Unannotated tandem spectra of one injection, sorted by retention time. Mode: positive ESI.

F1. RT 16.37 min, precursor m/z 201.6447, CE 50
MZ: 70.0653 72.0808 84.0808 101.1158 199.7882
I: 485 676 999 276 279

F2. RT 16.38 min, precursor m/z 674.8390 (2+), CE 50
MZ: 228.4230 347.3876 674.8351 722.8223 811.2574 1044.8931 1277.1583
I: 999 133 226 133 121 135 139

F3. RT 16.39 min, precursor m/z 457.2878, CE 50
MZ: 52.9726 70.0651 84.0809 457.2870
I: 177 999 772 364

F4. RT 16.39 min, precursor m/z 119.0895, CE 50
MZ: 40.4743 45.3286 47.2435 48.0111 48.7815 62.7795 73.0839 77.7659 81.6705 91.0542
I: 758 916 828 768 901 899 999 897 862 834

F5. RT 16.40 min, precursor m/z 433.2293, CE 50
MZ: 76.9120 84.0807 162.9723 187.9512
I: 420 999 446 475

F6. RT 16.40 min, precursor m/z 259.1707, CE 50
MZ: 70.0653 84.0449 84.0808 86.0963
I: 176 146 999 160

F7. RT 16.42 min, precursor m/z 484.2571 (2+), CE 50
MZ: 105.0536 127.4033 228.4174 292.9211 545.2521 618.3227
I: 65 58 999 63 71 83

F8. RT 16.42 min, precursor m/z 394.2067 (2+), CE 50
MZ: 84.0808 85.7937 87.5426 94.6409 106.1335 177.4390 196.8456 228.4107 229.9058 273.0409
I: 791 389 380 437 454 389 422 999 402 427

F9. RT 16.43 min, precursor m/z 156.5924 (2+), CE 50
MZ: 60.0557 70.0651 82.0527 83.0605 93.0450 95.0608 110.0712 116.0709 175.1190 228.4176
I: 98 310 98 158 110 57 999 84 105 183

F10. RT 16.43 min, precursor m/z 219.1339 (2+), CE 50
MZ: 54.1689 54.4653 56.0494 60.0445 72.0810 74.0602 84.0807 86.0965 110.2338 228.4090
I: 167 170 190 620 468 692 388 491 162 999

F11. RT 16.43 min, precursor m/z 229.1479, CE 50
MZ: 70.0651 84.0809 86.0963
I: 999 55 16

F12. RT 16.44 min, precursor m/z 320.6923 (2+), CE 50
MZ: 84.0809 91.0128 110.0715 114.2060 130.1412 228.4114 495.4059 636.9766
I: 830 249 999 225 247 768 283 269

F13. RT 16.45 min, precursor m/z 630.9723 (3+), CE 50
MZ: 181.8895 219.2535 228.4062 228.4382 270.8451 795.4130 1594.3220
I: 83 80 999 315 83 96 95

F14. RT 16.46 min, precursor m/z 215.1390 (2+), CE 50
MZ: 57.0332 70.0651 72.0806 84.0807 98.0969 116.0708 132.0655 178.7334 215.1399 228.4233
I: 11 999 13 18 13 14 13 11 46 34

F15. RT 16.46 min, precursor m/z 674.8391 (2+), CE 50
MZ: 192.5900 202.3129 228.4081 379.9883 1224.1296 1276.5801
I: 226 293 999 252 279 286

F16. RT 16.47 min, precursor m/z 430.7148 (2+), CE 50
MZ: 99.9765 119.5211 125.6487 130.0860 209.1707 228.3865 228.4076 454.7797 522.3623
I: 422 355 315 453 387 329 999 310 445

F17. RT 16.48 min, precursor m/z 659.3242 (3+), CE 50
MZ: 161.5325 228.4029 228.4326 339.9978 455.4673 1073.7825
I: 434 999 977 404 431 581

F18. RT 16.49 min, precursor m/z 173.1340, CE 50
MZ: 54.0184 54.0242 62.9596 70.0648 84.0810 142.9325
I: 267 255 269 696 999 341

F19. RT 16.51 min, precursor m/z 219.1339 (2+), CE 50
MZ: 60.0445 72.0804 74.0599 83.7276 84.0809 86.0965 110.5647 228.4053 228.4359 389.7288
I: 672 186 999 171 442 516 188 845 352 172

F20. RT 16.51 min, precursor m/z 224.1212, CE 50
MZ: 64.5669 70.8713 84.0809 94.7455 110.0711 122.5060 136.0760 142.8047
I: 211 244 999 224 350 218 332 219

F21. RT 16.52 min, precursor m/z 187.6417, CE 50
MZ: 70.0653 72.0807 84.0805 91.9845
I: 296 202 999 187

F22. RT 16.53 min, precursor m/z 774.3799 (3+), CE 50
MZ: 163.0834 228.3981 228.4290 410.0942 753.0486 801.3929 1034.7046
I: 345 612 999 331 785 408 380

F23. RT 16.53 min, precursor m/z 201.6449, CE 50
MZ: 46.9375 70.0648 84.0808 98.9061
I: 551 658 999 507

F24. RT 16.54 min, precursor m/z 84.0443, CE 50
MZ: 56.0494 84.0442
I: 999 675

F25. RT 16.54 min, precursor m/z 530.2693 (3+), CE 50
MZ: 228.3724 228.4268 228.4481 230.7460 249.7399 313.9749 1280.6643
I: 318 999 458 269 286 258 313

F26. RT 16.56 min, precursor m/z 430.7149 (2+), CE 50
MZ: 129.1012 175.9579 228.3881 228.4060 228.4556 244.6774 412.1312
I: 456 469 490 999 459 464 538

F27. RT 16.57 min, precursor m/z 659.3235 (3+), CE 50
MZ: 160.9895 186.7102 196.5116 222.2846 228.4262 235.7892 253.4482 377.4665 684.2938 1062.0032
I: 155 158 154 157 999 178 158 178 183 177

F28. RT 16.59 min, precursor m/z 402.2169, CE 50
MZ: 59.7605 60.7079 73.3457 82.3733 84.0806 84.3315 107.7553 129.1026 147.5243 228.4238
I: 222 185 203 209 999 194 185 666 188 823

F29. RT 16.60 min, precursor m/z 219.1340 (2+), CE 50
MZ: 56.0494 60.0445 72.0807 74.0601 84.0810 86.0965 91.1198 132.1026 228.4103 228.4423
I: 76 159 83 240 103 189 71 92 999 135

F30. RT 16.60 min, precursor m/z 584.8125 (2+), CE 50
MZ: 183.1540 228.4075 232.3818 310.1183 402.5411
I: 185 999 167 171 178

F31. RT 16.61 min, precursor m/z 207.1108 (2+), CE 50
MZ: 58.0733 84.0443 84.0808 102.0551 110.0713 130.0502 153.5437 228.4245 370.9960
I: 131 738 324 160 999 143 144 492 148

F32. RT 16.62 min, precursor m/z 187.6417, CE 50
MZ: 69.7357 70.0650 84.0808 95.1678 100.4538 178.9669
I: 398 726 999 483 377 394

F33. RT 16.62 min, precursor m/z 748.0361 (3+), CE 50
MZ: 173.4527 207.8806 222.4007 228.3998 228.4319 1269.9446
I: 254 280 324 892 999 344

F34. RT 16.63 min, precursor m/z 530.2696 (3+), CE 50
MZ: 228.4175 229.4252 1149.9691
I: 999 42 47

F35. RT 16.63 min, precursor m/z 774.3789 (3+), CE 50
MZ: 175.7833 228.4274 503.7823 709.5322 752.7212 753.0507 1233.7264 1240.4121
I: 184 999 187 193 381 355 187 197

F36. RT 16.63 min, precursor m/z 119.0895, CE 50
MZ: 56.5590 69.4557 73.0842 103.0540
I: 557 539 999 748

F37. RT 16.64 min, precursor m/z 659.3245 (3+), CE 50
MZ: 194.2276 202.8413 213.7964 228.4174 360.6046 691.2585 911.4502
I: 92 90 89 999 94 103 181

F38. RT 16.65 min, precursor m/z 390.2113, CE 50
MZ: 70.0654 79.5904 84.0810 89.3226 104.3307 159.4291 187.7420 228.4194
I: 999 529 928 497 596 504 558 672

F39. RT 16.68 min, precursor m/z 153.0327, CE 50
MZ: 70.9796 84.0112 84.0811 88.9903 102.0220 112.0066 115.9442 130.0170
I: 938 999 195 543 377 567 173 647

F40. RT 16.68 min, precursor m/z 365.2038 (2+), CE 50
MZ: 84.0810 110.4109 127.0866 140.1532 159.0740 228.4024 228.4324 277.7098 446.7418 575.3193
I: 999 418 660 422 448 747 791 443 453 483

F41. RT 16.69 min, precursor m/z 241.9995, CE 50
MZ: 84.0811 86.0966 113.1074 141.1031 197.1644 225.1607
I: 867 464 250 502 255 999

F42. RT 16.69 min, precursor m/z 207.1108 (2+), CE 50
MZ: 53.7486 59.5955 64.4953 84.0442 84.0807 110.0711 111.7117 228.4170 253.9191 378.2853
I: 134 138 159 295 285 527 133 999 134 165

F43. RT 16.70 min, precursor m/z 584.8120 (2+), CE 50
MZ: 162.0340 228.4084 245.1654 584.8127
I: 173 999 181 196

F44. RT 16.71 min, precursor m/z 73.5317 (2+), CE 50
MZ: 40.4775 53.6340 56.0495 56.0575 57.0335 68.7647 130.2820 131.1542
I: 121 128 999 564 403 117 131 127

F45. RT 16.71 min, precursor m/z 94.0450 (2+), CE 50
MZ: 50.5158 53.0184 59.5212 62.0237 71.0290 71.5300 73.5319 82.0138 82.5371 94.0456
I: 110 61 105 701 999 104 183 97 270 53

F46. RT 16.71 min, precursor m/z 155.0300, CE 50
MZ: 69.9585 84.0808 86.0090 86.0964 117.9721 136.1416
I: 410 817 999 913 412 391

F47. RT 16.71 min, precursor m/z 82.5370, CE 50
MZ: 60.5285 69.6436
I: 999 861

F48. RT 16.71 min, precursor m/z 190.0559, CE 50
MZ: 97.0136 115.0234 143.0191 190.0557
I: 664 999 965 802

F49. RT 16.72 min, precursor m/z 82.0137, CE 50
MZ: 40.9872 42.4366 50.2120
I: 999 838 597

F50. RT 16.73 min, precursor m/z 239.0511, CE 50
MZ: 170.0301 202.8237 228.4165
I: 159 160 999

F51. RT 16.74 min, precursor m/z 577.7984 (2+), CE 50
MZ: 181.3399 228.3981 228.4303 314.5713
I: 131 491 999 144

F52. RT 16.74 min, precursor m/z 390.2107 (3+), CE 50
MZ: 182.8185 228.4107 282.7328 477.7719
I: 155 999 187 169

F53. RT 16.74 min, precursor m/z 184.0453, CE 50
MZ: 42.1185 42.6271 45.5268 50.1279 62.6158 70.0652 95.3828 96.0947 114.6719
I: 252 271 257 271 250 999 236 270 267

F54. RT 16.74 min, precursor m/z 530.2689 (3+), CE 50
MZ: 173.8538 228.4173 271.8673 361.4109 724.3138 1001.6716 1101.7887 1503.1379
I: 125 999 133 142 146 148 182 162

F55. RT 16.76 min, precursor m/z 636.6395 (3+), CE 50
MZ: 168.2531 228.4031 228.4334
I: 353 999 870

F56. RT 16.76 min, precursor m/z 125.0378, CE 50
MZ: 40.4960 42.9849 84.0116
I: 461 546 999

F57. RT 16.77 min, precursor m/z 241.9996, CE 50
MZ: 69.0698 80.0678 84.0809 85.0399 86.0965 112.0754 141.1021 197.1660 225.1601
I: 269 253 779 471 674 372 439 480 999

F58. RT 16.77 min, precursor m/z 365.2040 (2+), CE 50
MZ: 84.0810 96.1173 129.1032 207.2239 222.2795 228.4250 233.3712 348.8294 570.0745
I: 299 139 185 163 152 999 146 139 170

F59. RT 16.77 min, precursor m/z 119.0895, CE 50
MZ: 51.7770 64.9305 91.0541 103.0541 105.3545
I: 589 746 999 838 726

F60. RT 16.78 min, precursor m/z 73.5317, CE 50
MZ: 46.0653 55.0542 56.0494 56.0576 57.0336
I: 161 151 999 463 536

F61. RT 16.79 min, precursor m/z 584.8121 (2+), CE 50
MZ: 131.6690 153.6680 162.1770 182.3735 228.4107 255.8422 584.8151 1127.5643
I: 195 225 222 192 999 222 517 221

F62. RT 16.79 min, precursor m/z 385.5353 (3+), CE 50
MZ: 127.0882 177.1522 214.7100 228.4113 405.4757 721.2883
I: 240 245 241 999 313 318

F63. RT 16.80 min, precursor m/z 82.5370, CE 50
MZ: 43.4534 46.7156 46.7564 48.2427 61.3032 79.2571
I: 887 859 999 882 839 829

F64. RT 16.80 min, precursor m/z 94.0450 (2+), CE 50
MZ: 50.5159 59.2816 62.0238 62.5246 71.0291 71.5300 73.5317 82.5373 84.6985 130.6677
I: 100 96 739 98 999 143 219 256 88 90

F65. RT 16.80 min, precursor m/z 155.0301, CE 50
MZ: 51.2992 54.7599 57.8716 73.7795 75.5932 86.0964 88.5361 151.8144
I: 340 335 357 359 316 999 320 342

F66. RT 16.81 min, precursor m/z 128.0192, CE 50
MZ: 55.0543 76.0878 82.0650 100.0760
I: 275 106 999 310

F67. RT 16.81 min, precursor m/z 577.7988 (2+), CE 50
MZ: 127.0871 228.4099 228.4419 232.2628 347.3648
I: 66 999 142 48 51

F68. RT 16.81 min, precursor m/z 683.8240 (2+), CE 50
MZ: 228.4022 228.4340 237.2137 256.5802 269.7403
I: 999 934 264 279 237

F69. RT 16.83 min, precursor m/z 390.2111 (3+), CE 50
MZ: 129.1027 163.6522 173.7245 208.6510 228.4177 500.7436 703.6295 857.2635
I: 160 130 136 153 999 162 133 147

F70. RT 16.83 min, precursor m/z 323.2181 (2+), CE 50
MZ: 84.0808 101.2149 118.2112 124.3175 228.4045 228.4279 307.7641
I: 999 175 194 191 281 272 232

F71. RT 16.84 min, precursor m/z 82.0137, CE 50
MZ: 45.6350 51.2418 68.2940
I: 873 986 999

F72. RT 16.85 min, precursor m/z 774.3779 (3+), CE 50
MZ: 162.7122 228.3980 228.4310 259.2955 278.8122 306.2098 1552.8309 1767.8105
I: 85 560 999 78 87 79 94 96

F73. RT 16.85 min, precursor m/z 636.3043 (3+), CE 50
MZ: 228.4141 352.2065 568.7892
I: 999 525 482

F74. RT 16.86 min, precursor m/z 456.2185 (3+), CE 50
MZ: 147.3435 166.8640 228.4247
I: 352 417 999

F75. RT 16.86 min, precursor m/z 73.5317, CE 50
MZ: 43.9129 46.3784 47.7395 49.9309 56.0496 56.0576 57.0336 62.4946 67.2741 68.0550
I: 143 131 148 134 999 807 553 146 139 142

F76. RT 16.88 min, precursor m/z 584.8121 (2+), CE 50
MZ: 129.1017 219.9411 228.4058 228.4357 232.7056 295.7331 440.6324 584.8138 1021.6421
I: 311 301 999 569 299 296 315 784 284

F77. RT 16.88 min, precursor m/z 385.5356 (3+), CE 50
MZ: 169.8136 228.4284 233.2556
I: 294 999 266

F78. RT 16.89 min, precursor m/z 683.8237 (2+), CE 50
MZ: 171.0765 228.3968 228.4288 364.0509 560.0000 573.2839 723.1594
I: 91 337 999 85 77 95 76

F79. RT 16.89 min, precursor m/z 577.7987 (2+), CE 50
MZ: 133.9642 154.9979 173.5442 228.4268 756.6388 905.2429 911.4424
I: 316 353 337 999 432 345 444

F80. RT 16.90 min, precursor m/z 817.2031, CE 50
MZ: 108.5780 170.2484 191.2048 228.4178 633.4896 660.5716
I: 153 171 155 999 202 165

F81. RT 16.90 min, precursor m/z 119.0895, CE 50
MZ: 49.4337 72.0807 73.0838 75.5949 86.3890
I: 700 840 999 809 711

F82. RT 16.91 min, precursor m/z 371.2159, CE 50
MZ: 57.3733 68.4543 84.0809 110.0714 153.6171 228.4170
I: 194 199 883 359 196 999

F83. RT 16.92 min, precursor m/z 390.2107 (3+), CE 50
MZ: 228.4176 323.3570 406.0130 477.7682 542.9177 1043.0806
I: 999 127 127 148 136 168

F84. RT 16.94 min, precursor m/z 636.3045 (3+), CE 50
MZ: 220.8409 228.4190 304.3076 638.5013 845.1552 1271.2853 1272.2803
I: 447 999 417 520 446 484 439

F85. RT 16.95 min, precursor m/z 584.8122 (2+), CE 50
MZ: 139.1696 228.4232 388.4215 503.6482
I: 163 999 198 190

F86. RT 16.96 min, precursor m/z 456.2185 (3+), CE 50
MZ: 143.1183 228.4250 289.0473 554.4388 644.0804
I: 205 999 190 208 205

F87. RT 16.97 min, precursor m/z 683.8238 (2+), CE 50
MZ: 143.0814 143.1186 207.9162 228.4038 228.4350 517.7418 573.2888 1235.9377
I: 232 365 180 999 584 275 250 215

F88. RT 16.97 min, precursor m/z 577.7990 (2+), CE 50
MZ: 228.4178 330.7329
I: 999 138

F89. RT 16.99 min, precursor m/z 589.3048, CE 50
MZ: 150.0507 152.0666 162.0507 180.0618 206.1165 233.1251 235.1419 262.1518 280.1614 306.1437
I: 100 467 99 150 80 93 98 328 999 197

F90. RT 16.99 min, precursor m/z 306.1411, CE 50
MZ: 152.0671 169.0952 178.0589 180.0618 199.0811 206.1130 209.0900 235.1416 262.1519 280.1610
I: 383 87 999 119 68 79 68 65 80 290

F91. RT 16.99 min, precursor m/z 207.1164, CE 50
MZ: 47.0577 49.0371 70.0653 92.9210 110.0713 135.8786 156.0767
I: 419 372 548 374 999 375 471

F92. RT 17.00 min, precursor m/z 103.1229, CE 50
MZ: 86.0964
I: 999

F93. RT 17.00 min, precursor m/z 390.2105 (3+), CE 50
MZ: 206.0993 208.8555 228.4116 318.7682 478.7882
I: 76 68 999 80 71

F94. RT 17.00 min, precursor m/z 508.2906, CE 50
MZ: 55.0068 58.0652 122.0042 153.1975 168.0680 225.1271 334.2910
I: 206 593 209 236 484 999 220

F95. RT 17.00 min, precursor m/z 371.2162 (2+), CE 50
MZ: 84.0807 110.0713 111.3549 129.1024 228.3956 228.4271 255.4556 342.5856
I: 206 129 82 97 224 999 81 81

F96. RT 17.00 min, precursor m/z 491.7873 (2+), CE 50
MZ: 110.0718 123.0789 123.5374 140.5847 228.4053 228.4360 675.4949
I: 355 256 255 238 999 509 293

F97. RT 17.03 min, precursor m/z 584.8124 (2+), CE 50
MZ: 129.1018 158.5740 187.1077 228.4079 584.8206 633.6885 637.8956
I: 187 187 172 999 311 170 165

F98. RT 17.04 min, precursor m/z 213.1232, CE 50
MZ: 58.0652 86.0975 93.8804 139.1238
I: 999 424 430 513

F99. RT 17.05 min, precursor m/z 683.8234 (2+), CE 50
MZ: 150.7792 152.4172 228.4050 228.4357 505.4261 517.7436 573.2956
I: 190 167 999 451 202 227 242

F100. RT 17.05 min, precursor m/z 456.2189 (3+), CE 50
MZ: 224.4161 228.4103 714.1003 1121.3671
I: 197 999 224 219

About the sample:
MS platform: Thermo Orbitrap Exploris 240
Run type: pooled QC
Sample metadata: material: Bacterial cells
Title: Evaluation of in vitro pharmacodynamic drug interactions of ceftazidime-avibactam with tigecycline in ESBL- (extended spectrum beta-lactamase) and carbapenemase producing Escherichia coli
